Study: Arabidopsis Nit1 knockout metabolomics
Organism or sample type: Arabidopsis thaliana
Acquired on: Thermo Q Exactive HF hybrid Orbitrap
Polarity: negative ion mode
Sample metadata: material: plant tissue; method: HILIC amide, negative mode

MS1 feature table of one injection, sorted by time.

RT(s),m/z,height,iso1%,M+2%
424,266.088,1.8e6,10,2
424,119.034,1.4e6,-,-
424,219.014,1.0e6,8,-
424,220.082,9.9e5,7,-
424,145.949,7.2e5,-,-
424,101.023,6.8e5,-,-
424,214.048,4.5e5,9,7
424,226.108,3.5e5,10,-
424,341.124,2.8e5,16,-
424,130.086,1.6e6,7,-
424,351.177,5.3e5,15,-
425,61.987,2.9e6,-,-
426,351.069,8.5e5,13,7
426,89.023,6.9e5,-,-
426,345.083,2.8e5,13,-
427,330.120,8.1e5,16,2
427,99.008,5.6e5,-,-
427,75.007,2.9e5,-,-
428,352.104,4.9e5,20,-
428,189.040,1.9e6,7,1
429,196.028,1.1e6,-,-
429,99.008,6.1e5,-,-
429,61.987,3.5e6,-,-
429,91.002,1.7e6,-,-
430,101.023,4.7e5,-,-
431,269.088,1.2e6,12,2
431,158.045,7.1e5,-,-
431,340.126,3.8e5,16,-
431,755.206,3.3e5,32,-
431,89.023,2.5e6,-,-
431,131.034,2.7e5,-,-
432,75.007,1.4e6,-,-
432,329.088,4.8e5,16,-
432,210.044,4.4e5,-,-
433,112.985,1.3e6,-,-
433,85.028,3.1e5,-,-
434,71.013,2.6e6,-,-
434,464.073,6.6e5,17,13
435,128.958,3.0e6,-,-
435,128.034,2.7e6,-,-
435,119.034,1.9e6,-,-
435,75.007,1.8e6,-,-
435,129.018,6.7e5,-,-
435,162.939,5.6e5,-,-
435,296.099,4.8e5,-,-
435,327.130,4.6e5,-,-
435,212.092,2.9e5,-,-
435,149.045,9.7e5,-,-
435,129.975,4.9e5,-,-
435,85.028,4.8e5,-,-
436,111.008,4.5e5,-,-
436,100.932,7.4e5,-,-
436,338.110,4.2e5,-,-
436,215.103,2.9e5,-,-
437,259.049,2.5e6,7,4
437,158.045,1.4e6,-,-
437,209.009,1.0e6,12,-
437,223.064,9.6e5,9,-
437,134.053,4.1e5,-,-
437,78.985,3.0e5,-,-
437,755.206,2.8e5,43,-
437,148.043,1.7e6,-,-
437,111.008,8.9e5,8,-
437,155.009,6.5e5,-,-
437,111.019,3.3e5,-,-
438,340.125,2.1e6,15,-
438,227.019,1.0e6,10,-
438,239.020,6.4e5,-,-
438,116.034,4.4e5,-,-
438,112.984,2.3e6,-,-
438,91.002,1.8e6,-,-
439,179.046,3.1e5,-,-
440,91.002,1.6e6,-,-
440,428.196,4.0e5,-,-
440,128.034,3.3e6,-,-
440,403.125,1.1e6,20,-
440,219.077,4.1e5,-,-
440,384.097,4.1e5,13,-
440,201.088,3.5e5,-,-
440,399.141,2.6e5,-,-
441,149.045,2.8e6,-,-
441,87.007,2.2e6,-,-
441,99.008,9.0e5,-,-
441,228.033,4.6e5,15,-
441,374.112,3.4e5,24,-
441,385.114,2.2e6,20,-
441,176.002,3.5e5,-,-
442,125.023,7.3e5,-,-
442,344.099,5.8e5,-,-
442,101.023,3.7e6,-,-
442,231.099,3.8e5,-,-
443,226.065,1.2e6,-,-
443,226.035,8.7e5,-,-
443,179.046,5.2e5,-,-
443,339.112,4.3e5,-,-
443,169.040,3.5e5,-,-
444,315.072,2.7e6,16,-
444,85.028,2.2e6,6,-
444,129.018,1.4e6,-,-
444,142.050,1.2e6,-,-
